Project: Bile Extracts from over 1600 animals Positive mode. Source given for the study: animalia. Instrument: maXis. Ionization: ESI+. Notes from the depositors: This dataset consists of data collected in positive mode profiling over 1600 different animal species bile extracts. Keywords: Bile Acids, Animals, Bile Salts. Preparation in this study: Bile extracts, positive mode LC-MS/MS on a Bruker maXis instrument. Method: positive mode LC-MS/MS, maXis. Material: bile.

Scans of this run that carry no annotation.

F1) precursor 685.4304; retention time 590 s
|peak_mz|Height|
|-----|-----|
|685.163|0.01|
|685.432|1.00|

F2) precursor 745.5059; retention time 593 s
|peak_mz|Height|
|-----|-----|
|178.981|0.06|
|183.964|0.06|
|200.954|0.17|
|202.993|0.08|
|270.979|0.11|
|336.918|0.07|
|381.311|0.06|
|395.204|0.05|
|544.268|0.06|
|685.152|0.06|
|685.273|0.06|
|685.437|1.00|
|686.359|0.08|
|686.442|0.43|
|687.447|0.11|
|741.605|0.06|
|742.583|0.06|
|743.411|0.06|

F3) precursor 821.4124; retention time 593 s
|peak_mz|Height|
|-----|-----|
|153.141|0.05|
|421.234|0.10|
|685.433|1.00|
|686.341|0.06|
|686.443|0.53|
|687.447|0.12|

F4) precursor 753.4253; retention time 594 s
|peak_mz|Height|
|-----|-----|
|135.002|0.06|
|216.935|0.06|
|218.918|0.04|
|226.957|0.11|
|369.357|0.06|
|383.207|0.04|
|389.207|0.04|
|495.264|0.12|
|551.302|0.05|
|551.335|0.04|
|663.461|0.04|
|685.246|0.04|
|685.433|1.00|
|686.377|0.15|
|686.436|0.50|
|687.387|0.10|
|687.451|0.15|
|751.562|0.07|

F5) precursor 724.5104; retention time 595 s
|peak_mz|Height|
|-----|-----|
|588.533|0.35|
|589.536|0.13|
|685.436|1.00|
|686.440|0.36|
|687.445|0.05|

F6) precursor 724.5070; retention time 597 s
|peak_mz|Height|
|-----|-----|
|588.532|0.78|
|589.534|0.28|
|590.537|0.08|
|685.436|1.00|
|686.437|0.32|
|687.443|0.05|

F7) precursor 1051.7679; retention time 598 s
|peak_mz|Height|
|-----|-----|
|158.963|0.02|
|216.923|0.18|
|218.922|0.03|
|226.950|0.20|
|307.254|0.02|
|309.282|0.02|
|310.268|0.02|
|352.881|0.04|
|352.902|0.06|
|354.888|0.02|
|420.864|0.03|
|420.891|0.03|
|421.234|0.02|
|488.298|0.02|
|588.495|0.03|
|588.546|0.02|
|1047.773|0.02|
|1051.764|1.00|

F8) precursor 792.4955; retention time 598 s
|peak_mz|Height|
|-----|-----|
|158.965|1.00|
|226.949|0.81|
|227.954|0.05|
|228.947|0.05|
|369.363|0.04|
|588.527|0.40|
|589.467|0.07|
|589.536|0.11|
|590.537|0.05|
|789.574|0.05|

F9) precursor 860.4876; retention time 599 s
|peak_mz|Height|
|-----|-----|
|158.964|0.45|
|198.124|0.05|
|226.950|1.00|
|294.937|0.09|
|588.536|0.16|
|589.541|0.08|

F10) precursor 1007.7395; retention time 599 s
|peak_mz|Height|
|-----|-----|
|175.032|0.01|
|216.927|0.01|
|226.950|0.02|
|307.260|0.01|
|308.260|0.01|
|309.285|0.02|
|310.273|0.02|
|337.137|0.01|
|362.922|0.01|
|377.130|0.01|
|379.128|0.01|
|588.547|0.01|
|1003.651|0.02|
|1004.672|0.03|
|1005.675|0.02|
|1007.737|1.00|

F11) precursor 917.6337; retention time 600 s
|peak_mz|Height|
|-----|-----|
|158.965|0.15|
|216.923|0.34|
|218.922|0.06|
|226.949|0.35|
|311.111|0.06|
|323.109|0.06|
|333.090|0.07|
|351.078|0.06|
|351.110|0.10|
|588.531|0.06|
|802.573|0.06|
|857.599|0.06|
|858.602|0.09|
|859.623|0.07|
|914.566|0.05|
|914.669|0.17|
|915.680|0.11|
|917.634|1.00|

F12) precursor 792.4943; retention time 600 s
|peak_mz|Height|
|-----|-----|
|114.063|0.06|
|158.964|1.00|
|161.136|0.06|
|216.915|0.07|
|226.951|0.53|
|227.961|0.05|
|297.103|0.05|
|394.874|0.05|
|542.475|0.07|
|543.485|0.05|
|588.533|0.52|
|589.452|0.05|
|589.527|0.12|
|666.450|0.05|
|725.406|0.05|
|725.542|0.07|
|729.530|0.06|
|790.612|0.05|

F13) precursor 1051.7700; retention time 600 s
|peak_mz|Height|
|-----|-----|
|158.964|0.08|
|216.925|0.19|
|218.920|0.08|
|226.954|0.42|
|270.970|0.04|
|294.931|0.12|
|307.263|0.06|
|309.283|0.07|
|352.896|0.11|
|362.902|0.05|
|420.877|0.05|
|437.208|0.05|
|483.093|0.03|
|588.497|0.06|
|588.540|0.05|
|589.508|0.04|
|643.451|0.05|
|1051.767|1.00|

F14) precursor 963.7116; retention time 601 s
|peak_mz|Height|
|-----|-----|
|158.965|0.01|
|216.930|0.01|
|226.953|0.01|
|270.983|0.01|
|299.179|0.01|
|307.262|0.01|
|308.264|0.01|
|309.278|0.01|
|310.275|0.01|
|352.892|0.01|
|588.509|0.01|
|685.407|0.01|
|685.447|0.01|
|960.700|0.01|
|961.708|0.01|
|963.713|1.00|

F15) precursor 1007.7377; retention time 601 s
|peak_mz|Height|
|-----|-----|
|216.914|0.03|
|226.940|0.03|
|233.078|0.01|
|270.975|0.02|
|307.255|0.02|
|309.274|0.04|
|310.280|0.01|
|352.907|0.02|
|601.414|0.03|
|602.414|0.02|
|656.778|0.01|
|735.536|0.01|
|737.386|0.04|
|1003.597|0.01|
|1003.659|0.02|
|1004.682|0.02|
|1005.672|0.02|
|1007.736|1.00|

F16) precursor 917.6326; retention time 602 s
|peak_mz|Height|
|-----|-----|
|158.962|0.09|
|216.923|0.33|
|226.951|0.28|
|287.093|0.07|
|293.108|0.09|
|305.101|0.12|
|311.106|0.10|
|315.091|0.07|
|333.088|0.07|
|351.103|0.19|
|352.109|0.07|
|588.502|0.07|
|857.593|0.14|
|858.606|0.11|
|859.594|0.06|
|914.657|0.12|
|915.677|0.15|
|917.636|1.00|

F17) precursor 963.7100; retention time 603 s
|peak_mz|Height|
|-----|-----|
|158.965|0.02|
|162.053|0.01|
|226.949|0.03|
|300.189|0.01|
|309.276|0.01|
|310.286|0.01|
|325.163|0.01|
|488.877|0.01|
|685.412|0.01|
|823.638|0.01|
|893.615|0.01|
|959.726|0.01|
|960.688|0.01|
|961.638|0.01|
|963.712|1.00|

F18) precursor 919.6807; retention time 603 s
|peak_mz|Height|
|-----|-----|
|158.965|0.01|
|216.923|0.02|
|226.951|0.03|
|305.100|0.01|
|307.255|0.01|
|311.113|0.02|
|333.104|0.01|
|351.107|0.05|
|352.110|0.01|
|407.172|0.02|
|601.419|0.02|
|746.483|0.01|
|848.658|0.01|
|857.617|0.03|
|858.598|0.01|
|859.642|0.01|
|917.632|0.16|
|919.682|1.00|

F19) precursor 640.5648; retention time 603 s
|peak_mz|Height|
|-----|-----|
|161.126|0.05|
|200.950|0.04|
|211.094|0.07|
|216.922|0.07|
|233.072|0.50|
|234.078|0.16|
|283.263|0.30|
|284.254|0.05|
|311.297|0.24|
|312.300|0.07|
|359.152|0.05|
|359.257|0.09|
|369.360|0.06|
|601.411|0.15|
|602.425|0.14|
|603.417|0.04|
|638.597|0.08|
|640.557|1.00|

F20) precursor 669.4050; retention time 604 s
|peak_mz|Height|
|-----|-----|
|135.004|0.04|
|233.075|1.00|
|234.074|0.07|
|369.352|0.07|
|601.417|0.54|
|602.419|0.24|
|603.428|0.06|
|666.573|0.07|
|667.567|0.05|

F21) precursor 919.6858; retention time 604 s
|peak_mz|Height|
|-----|-----|
|216.923|0.01|
|226.946|0.01|
|305.105|0.02|
|307.257|0.01|
|309.278|0.01|
|311.116|0.01|
|333.082|0.01|
|351.106|0.04|
|352.125|0.01|
|407.166|0.01|
|601.416|0.02|
|745.495|0.01|
|849.647|0.01|
|857.608|0.01|
|858.604|0.01|
|917.488|0.01|
|917.627|0.09|
|919.680|1.00|

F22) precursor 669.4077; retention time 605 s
|peak_mz|Height|
|-----|-----|
|161.135|0.08|
|175.144|0.05|
|226.951|0.08|
|233.006|0.04|
|233.077|1.00|
|234.073|0.09|
|311.292|0.05|
|369.358|0.05|
|601.307|0.05|
|601.420|0.57|
|602.419|0.24|
|666.532|0.07|
|666.585|0.19|
|667.530|0.07|
|667.583|0.11|

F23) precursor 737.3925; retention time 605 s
|peak_mz|Height|
|-----|-----|
|147.119|0.07|
|200.955|0.07|
|216.923|0.06|
|226.950|0.10|
|233.076|1.00|
|234.048|0.09|
|234.078|0.13|
|367.200|0.15|
|369.212|0.07|
|369.338|0.08|
|369.368|0.07|
|601.416|0.81|
|602.413|0.34|
|603.416|0.10|
|666.578|0.10|
|667.579|0.09|
|735.477|0.09|
|735.575|0.17|

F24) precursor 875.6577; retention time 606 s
|peak_mz|Height|
|-----|-----|
|158.962|0.01|
|159.966|0.01|
|216.924|0.01|
|226.952|0.04|
|233.071|0.02|
|270.971|0.02|
|369.350|0.01|
|370.354|0.01|
|464.918|0.01|
|601.311|0.01|
|601.416|0.06|
|602.417|0.04|
|603.436|0.01|
|669.411|0.01|
|670.406|0.01|
|737.396|0.01|
|873.624|0.01|
|875.657|1.00|

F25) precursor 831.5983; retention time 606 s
|peak_mz|Height|
|-----|-----|
|158.967|0.04|
|216.925|0.09|
|218.919|0.03|
|223.067|0.03|
|226.918|0.04|
|226.952|0.13|
|267.092|0.03|
|270.973|0.02|
|285.096|0.14|
|355.076|0.03|
|369.355|0.03|
|494.257|0.03|
|607.329|0.03|
|719.470|0.14|
|720.475|0.05|
|721.452|0.03|
|721.489|0.03|
|831.593|1.00|

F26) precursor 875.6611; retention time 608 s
|peak_mz|Height|
|-----|-----|
|135.006|0.01|
|158.966|0.04|
|176.064|0.01|
|176.134|0.01|
|216.927|0.02|
|226.933|0.03|
|226.952|0.05|
|233.076|0.01|
|234.083|0.01|
|270.975|0.02|
|430.902|0.01|
|601.412|0.03|
|602.423|0.02|
|738.350|0.01|
|741.557|0.01|
|742.520|0.01|
|873.596|0.01|
|875.664|1.00|

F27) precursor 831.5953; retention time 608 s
|peak_mz|Height|
|-----|-----|
|135.005|0.02|
|216.919|0.05|
|218.921|0.03|
|226.954|0.19|
|283.096|0.02|
|285.094|0.03|
|301.142|0.05|
|352.892|0.02|
|354.887|0.03|
|430.908|0.02|
|465.264|0.02|
|494.292|0.03|
|553.450|0.02|
|607.344|0.02|
|719.469|0.08|
|720.479|0.05|
|775.527|0.02|
|831.600|1.00|

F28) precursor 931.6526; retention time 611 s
|peak_mz|Height|
|-----|-----|
|158.966|0.11|
|226.950|0.42|
|261.113|0.06|
|277.109|0.06|
|305.100|0.13|
|323.111|0.33|
|324.117|0.06|
|365.138|0.06|
|590.550|0.06|
|760.515|0.06|
|871.599|0.07|
|871.643|0.08|
|872.631|0.09|
|873.637|0.06|
|927.699|0.14|
|928.681|0.33|
|929.679|0.33|
|931.645|1.00|

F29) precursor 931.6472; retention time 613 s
|peak_mz|Height|
|-----|-----|
|158.962|0.10|
|216.925|0.13|
|226.952|0.48|
|277.098|0.08|
|294.942|0.07|
|295.120|0.08|
|305.097|0.12|
|323.111|0.34|
|324.104|0.12|
|341.124|0.07|
|869.683|0.07|
|871.588|0.12|
|927.680|0.08|
|928.614|0.14|
|928.683|0.52|
|929.577|0.07|
|929.691|0.36|
|931.645|1.00|

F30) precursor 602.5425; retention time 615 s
|peak_mz|Height|
|-----|-----|
|135.004|0.25|
|135.113|0.04|
|158.939|0.04|
|200.953|0.07|
|226.948|0.07|
|233.045|0.05|
|233.083|0.11|
|235.070|0.05|
|235.104|0.06|
|236.128|0.06|
|237.105|0.12|
|270.973|0.10|
|582.580|0.04|
|602.545|1.00|

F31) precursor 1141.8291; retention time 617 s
|peak_mz|Height|
|-----|-----|
|135.004|0.06|
|158.964|0.13|
|200.968|0.05|
|216.914|0.05|
|226.951|0.45|
|227.963|0.05|
|270.980|0.14|
|294.933|0.11|
|309.265|0.12|
|362.924|0.14|
|421.231|0.07|
|430.893|0.08|
|464.904|0.06|
|498.906|0.09|
|598.839|0.07|
|745.559|0.05|
|906.831|0.06|
|1141.837|1.00|

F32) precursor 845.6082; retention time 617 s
|peak_mz|Height|
|-----|-----|
|158.963|0.04|
|189.093|0.03|
|207.104|0.04|
|226.952|0.10|
|235.092|0.06|
|279.088|0.11|
|297.096|0.27|
|298.104|0.07|
|673.452|0.06|
|674.476|0.04|
|733.480|0.06|
|734.495|0.05|
|785.595|0.14|
|786.598|0.05|
|842.639|0.11|
|843.615|0.06|
|843.655|0.06|
|845.611|1.00|

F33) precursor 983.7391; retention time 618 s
|peak_mz|Height|
|-----|-----|
|158.965|0.03|
|200.954|0.02|
|216.915|0.03|
|226.947|0.09|
|270.964|0.03|
|294.946|0.02|
|302.020|0.02|
|315.000|0.02|
|362.933|0.03|
|422.896|0.02|
|522.847|0.02|
|715.525|0.02|
|845.563|0.02|
|845.608|0.02|
|846.624|0.02|
|848.693|0.03|
|854.647|0.02|
|983.743|1.00|

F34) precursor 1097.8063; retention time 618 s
|peak_mz|Height|
|-----|-----|
|158.966|0.04|
|216.919|0.05|
|226.954|0.16|
|270.980|0.02|
|309.275|0.05|
|310.280|0.05|
|323.191|0.03|
|362.860|0.02|
|362.919|0.03|
|430.926|0.04|
|488.885|0.03|
|566.880|0.04|
|692.835|0.02|
|822.630|0.03|
|1027.704|0.02|
|1093.824|0.03|
|1095.796|0.04|
|1097.807|1.00|

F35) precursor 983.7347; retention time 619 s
|peak_mz|Height|
|-----|-----|
|158.967|0.01|
|200.944|0.01|
|215.121|0.01|
|216.925|0.03|
|218.917|0.01|
|226.953|0.06|
|270.976|0.01|
|284.915|0.01|
|294.953|0.01|
|298.029|0.01|
|362.921|0.01|
|602.553|0.01|
|701.509|0.01|
|702.468|0.01|
|845.578|0.02|
|846.619|0.01|
|847.599|0.01|
|983.737|1.00|

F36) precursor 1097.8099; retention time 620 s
|peak_mz|Height|
|-----|-----|
|216.922|0.03|
|226.952|0.16|
|270.982|0.02|
|294.941|0.03|
|309.282|0.05|
|310.264|0.03|
|352.890|0.03|
|420.876|0.02|
|421.240|0.02|
|430.893|0.04|
|552.890|0.02|
|562.251|0.02|
|588.962|0.02|
|651.879|0.02|
|692.834|0.03|
|696.348|0.02|
|725.535|0.02|
|1097.812|1.00|

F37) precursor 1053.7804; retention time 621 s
|peak_mz|Height|
|-----|-----|
|158.967|0.01|
|216.918|0.02|
|226.915|0.02|
|226.954|0.05|
|243.941|0.01|
|270.982|0.01|
|309.280|0.04|
|310.219|0.01|
|310.282|0.03|
|430.909|0.01|
|717.555|0.01|
|845.620|0.01|
|846.598|0.01|
|847.514|0.01|
|847.621|0.01|
|983.738|0.02|
|984.743|0.02|
|1053.780|1.00|

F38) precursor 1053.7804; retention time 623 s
|peak_mz|Height|
|-----|-----|
|158.962|0.01|
|216.917|0.01|
|226.950|0.06|
|309.245|0.02|
|309.278|0.06|
|310.257|0.02|
|310.288|0.03|
|421.235|0.01|
|430.914|0.01|
|600.859|0.01|
|655.590|0.01|
|845.611|0.02|
|846.608|0.01|
|854.681|0.01|
|983.755|0.02|
|984.743|0.01|
|985.680|0.01|
|1053.782|1.00|

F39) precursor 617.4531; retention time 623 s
|peak_mz|Height|
|-----|-----|
|249.109|1.00|
|250.114|0.09|
|617.452|0.23|

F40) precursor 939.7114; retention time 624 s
|peak_mz|Height|
|-----|-----|
|158.964|0.08|
|216.925|0.03|
|226.951|0.22|
|227.959|0.02|
|270.976|0.06|
|283.253|0.02|
|284.260|0.02|
|309.272|0.02|
|362.919|0.04|
|374.162|0.03|
|375.173|0.02|
|392.160|0.03|
|396.864|0.02|
|420.894|0.02|
|828.560|0.02|
|880.656|0.04|
|881.643|0.02|
|939.712|1.00|

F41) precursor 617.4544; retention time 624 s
|peak_mz|Height|
|-----|-----|
|158.959|0.05|
|218.916|0.05|
|226.942|0.06|
|249.108|1.00|
|250.111|0.12|
|251.115|0.07|
|617.459|0.29|

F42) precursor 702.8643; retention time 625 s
|peak_mz|Height|
|-----|-----|
|158.965|0.24|
|184.072|0.41|
|226.885|0.04|
|226.951|1.00|
|227.957|0.08|
|294.942|0.06|
|317.209|0.04|
|318.211|0.04|
|332.218|0.08|
|362.926|0.09|
|700.523|0.05|
|700.574|0.05|

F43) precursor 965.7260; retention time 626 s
|peak_mz|Height|
|-----|-----|
|226.951|0.03|
|309.274|0.01|
|310.280|0.02|
|336.929|0.01|
|354.885|0.01|
|420.892|0.01|
|965.728|1.00|

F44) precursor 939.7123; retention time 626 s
|peak_mz|Height|
|-----|-----|
|158.960|0.08|
|200.955|0.05|
|216.922|0.03|
|226.951|0.18|
|270.979|0.06|
|283.263|0.03|
|294.938|0.04|
|309.272|0.02|
|328.110|0.02|
|362.926|0.06|
|374.157|0.08|
|392.170|0.02|
|430.917|0.03|
|735.541|0.03|
|804.495|0.02|
|880.647|0.06|
|881.674|0.03|
|939.712|1.00|

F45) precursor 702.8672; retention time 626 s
|peak_mz|Height|
|-----|-----|
|158.964|0.26|
|184.074|0.41|
|226.951|1.00|
|294.934|0.08|
|332.215|0.12|
|362.922|0.05|
|700.546|0.04|
|700.618|0.07|

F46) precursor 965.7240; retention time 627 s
|peak_mz|Height|
|-----|-----|
|216.923|0.01|
|226.953|0.01|
|309.273|0.02|
|310.279|0.01|
|420.880|0.01|
|965.725|1.00|

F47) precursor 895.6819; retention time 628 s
|peak_mz|Height|
|-----|-----|
|134.998|0.02|
|158.962|0.03|
|200.953|0.02|
|216.880|0.02|
|216.922|0.09|
|218.917|0.02|
|226.910|0.02|
|226.951|0.13|
|270.963|0.01|
|284.270|0.02|
|334.934|0.01|
|352.891|0.04|
|362.928|0.05|
|498.866|0.01|
|556.835|0.02|
|759.467|0.02|
|759.577|0.02|
|895.682|1.00|

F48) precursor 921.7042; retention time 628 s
|peak_mz|Height|
|-----|-----|
|134.998|0.01|
|158.965|0.02|
|218.921|0.01|
|226.949|0.06|
|270.983|0.01|
|309.276|0.01|
|310.274|0.01|
|353.222|0.01|
|362.929|0.01|
|379.901|0.01|
|447.926|0.01|
|575.438|0.01|
|717.533|0.01|
|721.523|0.01|
|721.571|0.02|
|722.571|0.01|
|919.662|0.01|
|921.698|1.00|

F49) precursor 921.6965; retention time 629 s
|peak_mz|Height|
|-----|-----|
|158.965|0.02|
|226.952|0.02|
|309.269|0.01|
|310.277|0.01|
|721.573|0.02|
|921.696|1.00|

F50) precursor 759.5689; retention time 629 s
|peak_mz|Height|
|-----|-----|
|158.963|0.03|
|216.923|0.04|
|218.915|0.02|
|226.952|0.07|
|352.871|0.01|
|352.898|0.01|
|393.207|0.01|
|421.235|0.01|
|535.322|0.07|
|536.340|0.02|
|647.329|0.02|
|647.449|0.21|
|648.449|0.06|
|649.444|0.02|
|757.440|0.01|
|759.571|1.00|

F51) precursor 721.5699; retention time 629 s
|peak_mz|Height|
|-----|-----|
|226.949|0.07|
|351.210|0.13|
|353.228|1.00|
|354.235|0.22|
|719.506|0.08|
|719.553|0.13|
|721.571|0.80|

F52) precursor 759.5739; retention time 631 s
|peak_mz|Height|
|-----|-----|
|158.968|0.02|
|216.923|0.03|
|226.954|0.07|
|405.182|0.01|
|421.234|0.01|
|423.199|0.01|
|517.318|0.01|
|535.322|0.07|
|536.294|0.01|
|536.334|0.02|
|647.306|0.01|
|647.448|0.20|
|648.368|0.01|
|648.455|0.09|
|649.453|0.03|
|759.573|1.00|

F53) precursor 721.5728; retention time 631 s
|peak_mz|Height|
|-----|-----|
|226.954|0.05|
|351.214|0.11|
|352.212|0.04|
|353.228|1.00|
|354.231|0.22|
|719.556|0.10|
|721.571|0.72|

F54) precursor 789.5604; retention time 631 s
|peak_mz|Height|
|-----|-----|
|226.944|0.07|
|353.227|0.71|
|354.231|0.14|
|719.565|0.08|
|721.572|1.00|
|722.574|0.46|
|723.585|0.11|

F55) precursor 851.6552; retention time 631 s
|peak_mz|Height|
|-----|-----|
|135.007|0.04|
|158.963|0.07|
|226.949|0.08|
|243.945|0.03|
|270.966|0.03|
|309.293|0.03|
|310.264|0.03|
|312.019|0.03|
|353.231|0.03|
|362.935|0.03|
|719.556|0.08|
|721.558|0.08|
|722.577|0.03|
|742.512|0.04|
|847.606|0.04|
|848.657|0.03|
|849.674|0.03|
|851.663|1.00|

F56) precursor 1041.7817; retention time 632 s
|peak_mz|Height|
|-----|-----|
|158.961|0.03|
|216.918|0.05|
|226.952|0.40|
|270.985|0.04|
|294.943|0.06|
|314.167|0.03|
|362.932|0.10|
|363.104|0.04|
|421.233|0.04|
|430.858|0.05|
|430.908|0.12|
|498.906|0.10|
|721.558|0.04|
|836.646|0.10|
|837.560|0.03|
|837.665|0.06|
|838.661|0.03|
|1041.775|1.00|

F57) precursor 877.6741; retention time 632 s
|peak_mz|Height|
|-----|-----|
|158.963|0.01|
|200.947|0.01|
|216.915|0.01|
|226.951|0.02|
|270.973|0.01|
|310.283|0.01|
|336.909|0.01|
|336.933|0.01|
|404.903|0.01|
|605.376|0.01|
|721.559|0.01|
|738.593|0.01|
|875.656|0.01|
|877.670|1.00|

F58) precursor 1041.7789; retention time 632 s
|peak_mz|Height|
|-----|-----|
|135.005|0.02|
|158.968|0.02|
|226.952|0.16|
|227.962|0.02|
|270.975|0.02|
|294.937|0.02|
|362.924|0.08|
|421.220|0.04|
|422.857|0.02|
|430.911|0.10|
|498.896|0.03|
|566.877|0.03|
|702.864|0.02|
|715.524|0.02|
|721.580|0.03|
|836.643|0.07|
|837.664|0.02|
|1041.785|1.00|

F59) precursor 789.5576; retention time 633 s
|peak_mz|Height|
|-----|-----|
|226.955|0.07|
|270.966|0.05|
|351.199|0.06|
|353.227|0.50|
|354.232|0.11|
|719.464|0.05|
|719.557|0.12|
|720.541|0.07|
|721.475|0.15|
|721.574|1.00|
|722.479|0.09|
|722.573|0.41|
|723.583|0.13|

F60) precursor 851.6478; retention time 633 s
|peak_mz|Height|
|-----|-----|
|135.004|0.08|
|200.956|0.04|
|216.906|0.05|
|216.930|0.05|
|226.950|0.17|
|233.080|0.04|
|270.974|0.05|
|351.202|0.05|
|353.237|0.07|
|354.235|0.04|
|719.567|0.08|
|721.567|0.11|
|722.586|0.09|
|723.564|0.06|
|742.532|0.05|
|847.621|0.07|
|849.674|0.05|
|851.656|1.00|

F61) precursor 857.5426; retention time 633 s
|peak_mz|Height|
|-----|-----|
|158.964|0.05|
|216.925|0.05|
|226.954|0.19|
|351.217|0.07|
|353.228|0.38|
|354.229|0.11|
|515.895|0.05|
|630.400|0.04|
|719.559|0.13|
|720.565|0.09|
|721.575|1.00|
|722.572|0.55|
|723.577|0.10|
|724.588|0.05|
|743.541|0.06|
|854.645|0.45|
|855.520|0.07|
|855.644|0.27|

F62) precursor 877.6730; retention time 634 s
|peak_mz|Height|
|-----|-----|
|200.960|0.01|
|226.947|0.01|
|309.267|0.01|
|310.280|0.01|
|737.573|0.01|
|877.673|1.00|

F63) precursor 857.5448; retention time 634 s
|peak_mz|Height|
|-----|-----|
|226.953|0.15|
|351.196|0.08|
|351.222|0.15|
|353.228|0.42|
|354.226|0.09|
|355.240|0.06|
|630.392|0.06|
|719.492|0.08|
|719.560|0.29|
|720.546|0.11|
|721.573|1.00|
|722.576|0.49|
|723.588|0.12|
|742.504|0.07|
|744.515|0.06|
|854.514|0.06|
|854.647|0.47|
|855.658|0.47|

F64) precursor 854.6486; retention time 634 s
|peak_mz|Height|
|-----|-----|
|158.961|0.09|
|226.949|0.15|
|283.155|0.06|
|351.210|0.13|
|353.230|0.40|
|362.923|0.06|
|630.408|0.07|
|719.552|0.29|
|720.556|0.17|
|721.566|1.00|
|722.564|0.37|
|742.504|0.14|
|743.514|0.08|
|851.578|0.13|
|851.648|0.43|
|852.501|0.06|
|852.664|0.29|
|854.648|0.90|

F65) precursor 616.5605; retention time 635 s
|peak_mz|Height|
|-----|-----|
|120.090|0.03|
|148.947|0.04|
|158.964|0.07|
|216.920|0.09|
|218.923|0.04|
|224.232|0.06|
|226.952|0.04|
|236.233|0.06|
|247.097|0.10|
|249.112|0.07|
|251.126|0.12|
|264.230|0.04|
|264.268|0.14|
|282.269|0.09|
|301.056|0.04|
|321.145|0.04|
|494.264|0.04|
|616.559|1.00|

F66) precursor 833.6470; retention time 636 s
|peak_mz|Height|
|-----|-----|
|158.971|0.01|
|176.108|0.01|
|216.911|0.02|
|218.919|0.02|
|226.902|0.01|
|226.946|0.04|
|310.217|0.02|
|333.202|0.01|
|336.940|0.01|
|353.228|0.01|
|494.210|0.02|
|616.561|0.02|
|699.498|0.03|
|699.546|0.03|
|700.537|0.01|
|721.534|0.02|
|831.581|0.02|
|833.648|1.00|

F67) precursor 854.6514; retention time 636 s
|peak_mz|Height|
|-----|-----|
|158.970|0.06|
|226.949|0.08|
|351.200|0.10|
|353.058|0.05|
|353.230|0.27|
|354.233|0.07|
|617.565|0.05|
|719.472|0.06|
|719.558|0.23|
|720.509|0.06|
|720.561|0.15|
|721.575|1.00|
|722.564|0.38|
|723.596|0.05|
|742.519|0.10|
|851.660|0.22|
|852.666|0.11|
|854.653|1.00|

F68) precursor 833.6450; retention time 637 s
|peak_mz|Height|
|-----|-----|
|158.924|0.01|
|158.964|0.04|
|216.917|0.01|
|226.954|0.01|
|310.278|0.01|
|353.213|0.01|
|468.121|0.01|
|469.241|0.01|
|494.271|0.01|
|616.549|0.01|
|687.570|0.01|
|699.520|0.03|
|721.580|0.01|
|722.548|0.01|
|762.608|0.01|
|765.549|0.01|
|831.611|0.01|
|833.648|1.00|

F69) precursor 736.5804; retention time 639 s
|peak_mz|Height|
|-----|-----|
|668.594|1.00|
|669.598|0.51|
|670.601|0.10|
|733.540|0.04|

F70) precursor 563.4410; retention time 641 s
|peak_mz|Height|
|-----|-----|
|109.104|0.04|
|123.118|0.04|
|142.939|0.05|
|158.962|0.20|
|195.100|1.00|
|196.103|0.14|
|226.952|0.16|
|282.275|0.08|
|310.243|0.05|
|369.351|0.13|
|494.286|0.13|
|495.273|0.07|
|563.434|0.24|

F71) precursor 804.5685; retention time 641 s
|peak_mz|Height|
|-----|-----|
|668.594|1.00|
|669.601|0.37|
|670.595|0.11|

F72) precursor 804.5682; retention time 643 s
|peak_mz|Height|
|-----|-----|
|668.593|1.00|
|669.597|0.43|
|670.605|0.12|

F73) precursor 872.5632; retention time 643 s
|peak_mz|Height|
|-----|-----|
|158.965|0.90|
|159.960|0.05|
|226.903|0.05|
|226.952|1.00|
|309.275|0.04|
|668.509|0.04|
|668.598|0.27|
|669.537|0.07|
|669.607|0.09|
|868.694|0.16|
|869.583|0.04|
|869.691|0.16|
|870.684|0.08|

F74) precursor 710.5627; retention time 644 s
|peak_mz|Height|
|-----|-----|
|226.947|0.05|
|345.161|0.04|
|369.340|0.05|
|642.571|1.00|
|643.584|0.52|
|644.582|0.11|
